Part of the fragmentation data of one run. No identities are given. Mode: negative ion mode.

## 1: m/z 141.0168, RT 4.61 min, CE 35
dominant (over 50%) at m/z 59.0135.

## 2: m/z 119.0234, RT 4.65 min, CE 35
dominant (over 50%) at m/z 59.0135.

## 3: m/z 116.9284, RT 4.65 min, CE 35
dominant (over 50%) at m/z 73.0292.
minor (5 to 20%) at m/z 99.0084.

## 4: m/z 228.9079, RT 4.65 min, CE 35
dominant (over 50%) at m/z 154.9750.
major (20 to 50%) at m/z 130.0867, 149.9776, 149.9869, 150.0048, 150.0138.
minor (5 to 20%) at m/z 106.0122, 153.0931, 187.9677, 197.0548.

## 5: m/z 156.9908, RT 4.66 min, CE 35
dominant (over 50%) at m/z 59.0135.

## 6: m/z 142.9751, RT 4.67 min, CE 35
dominant (over 50%) at m/z 59.0135.

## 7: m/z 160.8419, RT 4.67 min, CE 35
dominant (over 50%) at m/z 160.8415.
major (20 to 50%) at m/z 59.0134.
minor (5 to 20%) at m/z 88.9141, 101.0605, 116.9283, 117.0192, 117.8972.

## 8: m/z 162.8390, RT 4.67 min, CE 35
dominant (over 50%) at m/z 162.8387.
minor (5 to 20%) at m/z 57.9919, 60.0053, 76.0744.

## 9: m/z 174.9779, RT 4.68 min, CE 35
dominant (over 50%) at m/z 73.0291, 117.0189.
minor (5 to 20%) at m/z 100.9901, 172.2092.

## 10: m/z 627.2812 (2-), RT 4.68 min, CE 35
dominant (over 50%) at m/z 253.2167.
major (20 to 50%) at m/z 78.9587, 281.2480, 346.0549.
minor (5 to 20%) at m/z 96.9692, 158.9249, 254.2205, 272.9570, 282.2509, 328.0458, 408.0112, 426.0216, 468.0330, 627.2812.
trace (up to 5%) at m/z 53.9572, 55.9425, 57.8058, 63.1528, 65.3932, 68.1606, 92.9275, 99.1209, 100.3523, 104.2553, 107.0916, 151.3155, 165.4454, 169.4625, 169.9966, 175.2208, 197.3922, 200.9358, 241.0425, 299.1738, 457.6419, 583.0946.

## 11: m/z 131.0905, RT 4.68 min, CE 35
dominant (over 50%) at m/z 131.0900.
major (20 to 50%) at m/z 50.8948, 87.0445, 98.1247, 104.9170.

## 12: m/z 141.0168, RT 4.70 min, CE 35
dominant (over 50%) at m/z 59.0135.

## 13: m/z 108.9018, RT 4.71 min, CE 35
dominant (over 50%) at m/z 56.4844, 58.7506, 60.5761, 61.6255, 62.3211, 69.0730, 70.7649, 73.2331, 93.5036, 105.3463.

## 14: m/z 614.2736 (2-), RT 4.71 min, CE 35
dominant (over 50%) at m/z 253.2169.
major (20 to 50%) at m/z 78.9587, 254.2203, 255.2328, 346.0553.
minor (5 to 20%) at m/z 96.9692, 108.9013, 134.0466, 158.9249, 408.0117, 614.2726.
trace (up to 5%) at m/z 117.0188, 152.9952, 173.5556, 176.9355, 211.0007, 236.0321, 256.2358, 272.9566, 328.0456, 347.0584, 426.0196, 468.0338, 496.1644, 498.0431, 583.0955, 628.2657, 975.3338.

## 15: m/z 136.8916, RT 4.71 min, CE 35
dominant (over 50%) at m/z 136.8914.
major (20 to 50%) at m/z 93.0341, 99.9252.
minor (5 to 20%) at m/z 96.0877.

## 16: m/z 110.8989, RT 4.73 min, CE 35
dominant (over 50%) at m/z 60.5276, 63.0468, 71.5719, 72.5141, 103.5130.

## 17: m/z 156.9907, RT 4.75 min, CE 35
dominant (over 50%) at m/z 59.0135.

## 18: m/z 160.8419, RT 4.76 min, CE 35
dominant (over 50%) at m/z 160.8416.
major (20 to 50%) at m/z 59.0133.
minor (5 to 20%) at m/z 68.9569, 72.0445, 98.0243.

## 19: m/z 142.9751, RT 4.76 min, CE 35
dominant (over 50%) at m/z 59.0135.

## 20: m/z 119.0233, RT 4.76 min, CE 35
dominant (over 50%) at m/z 59.0135.

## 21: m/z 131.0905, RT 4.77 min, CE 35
dominant (over 50%) at m/z 131.0903.
major (20 to 50%) at m/z 57.0838, 75.9363, 113.9692, 115.9060.

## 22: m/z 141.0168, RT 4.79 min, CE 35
dominant (over 50%) at m/z 59.0135.

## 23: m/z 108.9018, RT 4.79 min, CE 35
dominant (over 50%) at m/z 56.0670, 66.0588, 84.9898, 85.0802.

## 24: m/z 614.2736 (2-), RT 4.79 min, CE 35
dominant (over 50%) at m/z 253.2169.
major (20 to 50%) at m/z 78.9587, 96.9693, 254.2204, 255.2328, 346.0548.
minor (5 to 20%) at m/z 92.9275, 108.9012, 158.9249, 176.9352, 272.9568, 347.0583, 408.0111, 468.0301, 583.0970, 614.2703.
trace (up to 5%) at m/z 52.2719, 55.3204, 94.9245, 110.8983, 115.4694, 116.6725, 243.9931, 328.0431, 496.6648, 616.3702, 640.8284, 739.3619, 1038.7623, 1184.2224.

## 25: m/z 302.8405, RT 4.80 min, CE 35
dominant (over 50%) at m/z 117.0186, 154.9747, 267.0724.
major (20 to 50%) at m/z 52.9070, 55.9601, 94.9246, 100.0086, 103.0350, 133.0168, 162.9830, 244.7920, 248.7993.

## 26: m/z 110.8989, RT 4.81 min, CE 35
dominant (over 50%) at m/z 53.3348, 55.4150, 56.4539, 57.2684, 60.0955, 62.9691, 68.7353, 71.5345, 101.8248, 102.1914.

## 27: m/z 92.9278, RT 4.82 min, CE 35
dominant (over 50%) at m/z 65.0140.
major (20 to 50%) at m/z 54.6328, 58.2358, 59.0133, 60.3944, 65.4608, 73.5325.

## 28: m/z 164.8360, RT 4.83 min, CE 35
dominant (over 50%) at m/z 147.0447, 164.8357.
major (20 to 50%) at m/z 72.0086, 121.0289, 121.8932, 144.8737, 149.9873, 150.0046, 150.0132.
minor (5 to 20%) at m/z 57.9630, 58.0420, 59.0736, 90.8913.

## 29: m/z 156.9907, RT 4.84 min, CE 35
dominant (over 50%) at m/z 59.0135.

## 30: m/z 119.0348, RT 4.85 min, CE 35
dominant (over 50%) at m/z 59.0135.

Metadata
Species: Vibrio cholerae
Instrument: Thermo Fusion Orbitrap
Strain: N16961 background
Method: hilic neg
Material: bacterial cells
Run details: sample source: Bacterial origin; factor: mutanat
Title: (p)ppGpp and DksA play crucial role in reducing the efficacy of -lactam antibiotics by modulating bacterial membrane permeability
